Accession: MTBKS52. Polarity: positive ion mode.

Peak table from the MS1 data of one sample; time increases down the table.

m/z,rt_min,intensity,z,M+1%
111.983,12.12,9.5e0,-,-
112.966,12.12,7.1e0,-,-
459.330,12.13,1.7e1,-,-
113.017,12.13,1.5e1,-,-
100.956,12.13,7.6e0,-,-
101.070,12.13,6.9e0,-,-
100.011,12.13,1.3e1,-,-
243.889,12.13,1.0e1,-,-
101.508,12.13,8.1e0,-,-
487.261,12.13,7.1e0,-,-
246.880,12.14,6.1e0,-,-
440.360,12.15,1.6e1,-,-
117.956,12.15,1.1e1,-,-
224.000,12.15,9.1e0,-,-
184.985,12.16,3.8e1,-,-
112.516,12.16,2.2e1,-,-
178.988,12.16,7.1e0,-,-
115.966,12.17,2.9e1,-,-
371.276,12.18,2.5e1,-,-
101.072,12.18,1.4e1,-,-
438.377,12.18,1.3e1,-,-
112.960,12.18,1.2e1,-,-
130.971,12.18,1.0e1,-,-
142.959,12.18,9.1e0,-,-
101.010,12.18,7.1e0,-,-
262.143,12.19,1.6e1,-,-
351.310,12.19,7.1e0,-,-
243.880,12.20,1.3e1,-,-
101.505,12.20,1.0e1,-,-
143.959,12.21,3.2e1,-,-
580.283,12.21,1.9e1,-,-
128.953,12.21,1.8e1,-,-
144.974,12.21,7.1e0,-,-
111.519,12.22,3.6e1,-,-
380.332,12.22,1.9e1,-,-
158.006,12.22,1.5e1,-,-
327.244,12.22,1.4e1,-,-
115.963,12.24,2.4e1,-,-
101.010,12.24,7.1e0,-,-
185.986,12.24,6.1e0,-,-
145.954,12.24,1.9e1,-,-
223.989,12.24,1.3e1,-,-
372.272,12.24,6.1e0,-,-
241.884,12.25,1.7e1,-,-
156.992,12.25,1.6e1,-,-
523.360,12.27,3.6e1,-,-
433.230,12.27,1.3e1,-,-
144.985,12.27,8.2e0,-,-
349.293,12.28,1.0e1,-,-
128.950,12.30,1.8e1,-,-
130.964,12.30,1.5e1,-,-
350.317,12.30,1.3e1,-,-
459.314,12.32,8.1e0,-,-
110.018,12.33,3.2e1,-,-
130.009,12.33,9.9e0,-,-
394.346,12.34,1.1e1,-,-
113.965,12.35,3.9e1,-,-
153.955,12.35,7.1e0,-,-
139.988,12.35,5.3e1,-,-
115.966,12.35,2.7e1,-,-
182.964,12.35,2.6e1,-,-
158.003,12.35,1.7e1,-,-
101.509,12.35,8.1e0,-,-
125.961,12.36,1.0e1,-,-
100.014,12.37,1.3e1,-,-
424.341,12.37,9.1e0,-,-
143.960,12.38,3.4e1,-,-
336.260,12.38,1.0e1,-,-
245.874,12.39,7.1e0,-,-
335.255,12.41,4.3e1,-,-
140.990,12.42,1.7e1,-,-
223.984,12.42,1.6e1,-,-
380.329,12.43,1.2e1,-,-
130.009,12.43,9.4e0,-,-
261.227,12.43,8.1e0,-,-
158.960,12.44,3.5e1,-,-
113.016,12.44,2.4e1,-,-
165.984,12.44,1.6e1,-,-
101.070,12.45,1.9e1,-,-
139.026,12.45,7.1e0,-,-
112.520,12.46,1.9e1,-,-
349.294,12.46,9.1e0,-,-
111.522,12.46,3.2e1,-,-
112.517,12.46,2.5e1,-,-
110.517,12.46,6.1e0,-,-
101.006,12.47,8.1e0,-,-
182.973,12.48,3.3e1,-,-
128.956,12.48,1.6e1,-,-
100.012,12.48,1.1e1,-,-
480.297,12.49,2.6e1,-,-
517.375,12.49,9.1e0,-,-
473.324,12.49,7.1e0,-,-
149.026,12.51,1.1e1,-,-
256.912,12.52,6.1e0,-,-
158.960,12.52,3.2e1,-,-
154.967,12.52,8.7e0,-,-
102.510,12.52,6.3e0,-,-
556.426,12.53,1.7e1,-,-
101.506,12.53,7.1e0,-,-
141.959,12.54,3.7e1,-,-
111.519,12.55,4.3e1,-,-
165.985,12.55,1.5e1,-,-
468.386,12.56,1.2e1,-,-
600.451,12.56,9.1e0,-,-
182.196,12.56,6.1e0,-,-
110.018,12.57,3.2e1,-,-
101.010,12.57,8.0e0,-,-
140.957,12.57,1.3e1,-,-
142.995,12.57,1.1e1,-,-
301.143,12.59,9.1e0,-,-
128.954,12.60,1.9e1,-,-
101.509,12.60,1.1e1,-,-
149.023,12.63,3.4e1,-,-
223.989,12.63,1.2e1,-,-
113.966,12.65,3.5e1,-,-
165.987,12.65,1.9e1,-,-
130.964,12.65,1.7e1,-,-
100.011,12.65,1.5e1,-,-
153.956,12.65,1.2e1,-,-
335.252,12.66,9.1e0,-,-
424.351,12.67,8.1e0,-,-
561.390,12.67,7.1e0,-,-
140.995,12.68,2.5e1,-,-
473.335,12.68,2.0e1,-,-
159.968,12.68,6.1e0,-,-
142.995,12.68,1.2e1,-,-
182.186,12.68,6.1e0,-,-
512.408,12.70,1.5e1,-,-
137.969,12.70,1.1e1,-,-
141.961,12.71,4.4e1,-,-
112.967,12.71,6.1e0,-,-
128.959,12.72,2.2e1,-,-
111.976,12.72,9.2e0,-,-
496.408,12.72,9.1e0,-,-
158.961,12.73,3.8e1,-,-
117.965,12.73,1.0e1,-,-
149.951,12.73,6.1e0,-,-
143.964,12.74,3.6e1,-,-
158.002,12.74,1.6e1,-,-
556.427,12.74,1.3e1,-,-
438.362,12.74,1.2e1,-,-
102.509,12.74,6.1e0,-,-
588.359,12.75,1.2e1,-,-
112.518,12.77,2.6e1,-,-
295.887,12.77,6.1e0,-,-
165.984,12.78,1.9e1,-,-
138.976,12.78,7.1e0,-,-
102.126,12.78,7.0e0,-,-
137.966,12.79,1.1e1,-,-
429.314,12.79,3.5e1,-,-
243.885,12.79,2.5e1,-,-
111.980,12.79,8.6e0,-,-
100.956,12.79,7.1e0,-,-
143.959,12.80,4.2e1,-,-
145.954,12.80,2.0e1,-,-
182.190,12.80,8.7e0,-,-
130.969,12.81,1.6e1,-,-
178.991,12.81,1.4e1,-,-
114.014,12.81,1.0e1,-,-
112.964,12.82,8.1e0,-,-
186.971,12.83,3.0e1,-,-
113.964,12.83,2.7e1,-,-
184.984,12.84,3.8e1,-,-
113.016,12.85,2.9e1,-,-
468.383,12.85,1.4e1,-,-
517.368,12.85,9.8e0,-,-
100.014,12.86,1.6e1,-,-
471.237,12.86,1.0e1,-,-
429.323,12.88,2.6e1,-,-
394.344,12.88,1.4e1,-,-
178.998,12.88,9.1e0,-,-
408.365,12.89,2.6e1,-,-
140.996,12.90,3.2e1,-,-
145.956,12.90,1.8e1,-,-
111.521,12.90,4.7e1,-,-
429.315,12.91,2.8e1,-,-
158.004,12.91,1.6e1,-,-
156.984,12.91,1.6e1,-,-
149.021,12.91,1.0e1,-,-
112.516,12.92,2.3e1,-,-
111.981,12.92,9.6e0,-,-
114.013,12.92,7.1e0,-,-
130.004,12.93,8.8e0,-,-
451.376,12.93,6.1e0,-,-
111.518,12.94,3.5e1,-,-
338.274,12.96,4.8e1,-,-
565.192,12.96,2.3e1,-,-
101.512,12.96,1.2e1,-,-
113.965,12.96,3.5e1,-,-
182.968,12.96,3.0e1,-,-
284.905,12.96,1.2e1,-,-
509.286,12.97,4.6e1,-,-
115.966,12.97,3.2e1,-,-
158.964,12.98,4.0e1,-,-
159.966,12.99,1.1e1,-,-
562.174,12.99,6.5e0,-,-
491.275,13.00,2.7e1,-,-
101.505,13.00,1.0e1,-,-
114.017,13.00,9.1e0,-,-
429.304,13.01,1.8e1,-,-
117.961,13.01,1.9e1,-,-
101.069,13.02,1.3e1,-,-
143.963,13.03,4.7e1,-,-
873.512,13.03,1.7e1,-,-
182.963,13.04,2.9e1,-,-
223.994,13.04,1.7e1,-,-
142.990,13.05,1.6e1,-,-
153.958,13.05,1.2e1,-,-
319.286,13.05,1.0e1,-,-
512.409,13.06,1.1e1,-,-
140.999,13.07,2.7e1,-,-
241.887,13.07,2.3e1,-,-
101.010,13.07,7.1e0,-,-
101.074,13.07,1.2e1,-,-
137.964,13.08,1.6e1,-,-
128.954,13.08,1.3e1,-,-
284.917,13.08,1.0e1,-,-
338.276,13.09,7.3e0,-,-
100.957,13.09,6.3e0,-,-
245.884,13.11,1.4e1,-,-
149.026,13.11,9.1e0,-,-
115.964,13.12,3.2e1,-,-
531.399,13.12,2.2e1,-,-
711.473,13.12,1.2e1,-,-
138.974,13.12,1.1e1,-,-
130.968,13.12,1.0e1,-,-
186.975,13.12,3.4e1,-,-
102.093,13.12,7.1e0,-,-
184.987,13.13,4.8e1,-,-
873.513,13.13,1.2e1,1,46
130.012,13.13,7.9e0,-,-
114.012,13.13,7.1e0,-,-
111.522,13.16,4.4e1,-,-
111.520,13.17,4.2e1,-,-
353.264,13.17,1.6e1,-,-
380.330,13.20,8.1e0,-,-
128.949,13.22,8.1e0,-,-
141.959,13.23,3.5e1,-,-
144.983,13.23,1.2e1,-,-
137.959,13.23,8.1e0,-,-
113.016,13.24,3.0e1,-,-
158.005,13.26,1.3e1,-,-
153.956,13.26,1.1e1,-,-
532.374,13.27,9.1e0,-,-
159.965,13.27,8.1e0,-,-
417.246,13.28,3.0e1,-,-
385.292,13.28,1.0e1,-,-
639.172,13.28,7.1e0,-,-
284.913,13.28,2.1e1,-,-
137.969,13.28,1.5e1,-,-
182.187,13.28,8.1e0,-,-
223.993,13.29,1.6e1,-,-
313.901,13.29,8.1e0,-,-
153.962,13.29,7.1e0,-,-
338.279,13.30,2.0e1,-,-
417.237,13.31,2.9e1,1,35
243.885,13.33,3.9e1,-,-
263.236,13.33,1.8e1,-,-
491.153,13.33,1.5e1,-,-
457.236,13.33,1.2e1,-,-
184.985,13.36,5.4e1,-,-
140.996,13.37,3.3e1,-,-
241.880,13.37,2.2e1,-,-
142.989,13.37,1.7e1,-,-
128.953,13.37,1.4e1,-,-
102.128,13.37,8.1e0,-,-
223.985,13.38,1.8e1,-,-
245.876,13.38,1.7e1,-,-
101.506,13.38,8.1e0,-,-
111.982,13.38,6.6e0,-,-
337.277,13.40,4.8e1,-,-
112.518,13.40,3.1e1,-,-
144.983,13.40,1.3e1,-,-
100.956,13.41,8.2e0,-,-
145.955,13.43,2.4e1,-,-
526.436,13.43,1.0e1,-,-
101.510,13.44,1.2e1,-,-
144.968,13.45,7.1e0,-,-
510.424,13.45,6.1e0,-,-
182.968,13.45,4.7e1,-,-
286.907,13.45,6.1e0,-,-
130.005,13.45,6.1e0,-,-
466.392,13.45,6.1e0,-,-
178.992,13.47,1.0e1,-,-
526.437,13.49,1.2e1,-,-
100.959,13.49,1.0e1,-,-
531.387,13.49,7.1e0,-,-
385.290,13.50,8.7e0,-,-
128.949,13.50,7.1e0,-,-
184.984,13.51,5.1e1,-,-
243.886,13.51,3.3e1,-,-
156.993,13.51,1.4e1,-,-
125.971,13.51,1.0e1,-,-
531.247,13.51,8.1e0,-,-
466.403,13.53,1.0e1,-,-
165.988,13.54,1.8e1,-,-
491.274,13.55,2.7e1,-,-
101.071,13.56,1.7e1,-,-
141.987,13.56,2.7e1,-,-
115.965,13.58,2.5e1,-,-
685.116,13.59,1.4e1,-,-
256.917,13.59,1.1e1,-,-
665.100,13.59,7.1e0,-,-
537.685,13.59,7.1e0,-,-
529.384,13.59,7.1e0,-,-
641.104,13.60,1.2e1,-,-
531.259,13.60,7.1e0,-,-
578.192,13.61,3.5e1,-,-
1021.448,13.61,2.3e1,-,-
338.277,13.61,2.0e1,-,-
988.540,13.61,7.1e0,-,-
621.124,13.61,6.1e0,-,-
711.182,13.61,1.7e1,-,-
138.981,13.61,1.0e1,-,-
466.258,13.62,5.7e1,-,-
337.275,13.62,3.4e1,-,-
511.222,13.62,3.0e1,-,-
639.115,13.62,2.3e1,-,-
100.011,13.62,2.0e1,-,-
580.199,13.62,1.6e1,-,-
701.114,13.62,9.1e0,-,-
579.203,13.62,8.7e0,-,-
130.008,13.62,8.1e0,-,-
682.113,13.62,7.2e0,-,-
642.119,13.62,7.1e0,-,-
537.184,13.63,4.2e1,1,51
506.245,13.63,2.9e1,-,-
101.509,13.63,1.3e1,-,-
125.969,13.63,1.2e1,-,-
618.586,13.63,8.1e0,-,-
270.601,13.64,2.2e1,-,-
540.688,13.64,9.4e0,-,-
290.609,13.65,4.8e1,-,-
540.184,13.65,4.2e1,-,-
536.178,13.65,2.5e1,-,-
448.256,13.66,5.3e1,-,-
144.988,13.66,1.1e1,-,-
539.669,13.66,1.0e1,-,-
292.118,13.67,8.1e0,-,-
340.359,13.67,2.0e1,-,-
291.608,13.67,1.9e1,-,-
245.882,13.68,1.7e1,-,-
746.551,13.69,7.1e0,-,-
506.253,13.70,2.3e1,-,-
145.954,13.70,2.1e1,-,-
223.992,13.70,2.0e1,-,-
304.970,13.70,1.5e1,-,-
117.961,13.70,1.5e1,-,-
790.578,13.70,8.1e0,-,-
532.338,13.71,7.1e0,-,-
130.965,13.71,6.1e0,-,-
184.987,13.72,5.8e1,-,-
141.986,13.72,3.5e1,-,-
658.500,13.72,6.3e0,-,-
337.275,13.73,1.8e1,-,-
128.952,13.73,1.2e1,-,-
747.511,13.73,6.1e0,-,-
140.998,13.74,3.4e1,-,-
791.577,13.74,6.1e0,-,-
124.959,13.74,6.1e0,-,-
114.013,13.75,9.1e0,-,-
380.353,13.75,8.1e0,-,-
115.964,13.76,2.7e1,-,-
336.322,13.76,2.3e1,-,-
101.011,13.76,1.3e1,-,-
340.354,13.78,2.1e1,-,-
101.071,13.78,1.6e1,-,-
795.518,13.78,8.3e0,-,-
184.984,13.79,5.4e1,-,-
223.993,13.79,2.1e1,-,-
137.967,13.79,1.8e1,-,-
158.001,13.79,1.4e1,-,-
113.964,13.80,2.1e1,-,-
614.473,13.80,7.1e0,-,-
639.132,13.81,8.4e0,-,-
101.964,13.81,7.1e0,-,-
100.010,13.82,2.0e1,-,-
101.508,13.82,1.3e1,-,-
464.430,13.82,7.1e0,-,-
111.520,13.83,5.5e1,-,-
524.357,13.83,2.9e1,-,-
468.389,13.83,1.9e1,-,-
539.175,13.83,8.1e0,-,-
795.534,13.85,1.0e1,-,-
143.961,13.86,5.7e1,-,-
145.954,13.86,2.1e1,-,-
429.324,13.86,1.4e1,-,-
140.995,13.89,3.8e1,-,-
110.019,13.89,2.2e1,-,-
424.376,13.89,9.1e0,-,-
534.492,13.89,8.1e0,-,-
363.308,13.89,7.1e0,-,-
140.998,13.90,3.8e1,-,-
182.961,13.90,2.9e1,-,-
165.993,13.92,1.9e1,-,-
313.903,13.92,1.1e1,-,-
243.885,13.93,4.7e1,-,-
639.146,13.93,9.1e0,-,-
117.958,13.94,1.1e1,-,-
256.918,13.94,1.5e1,-,-
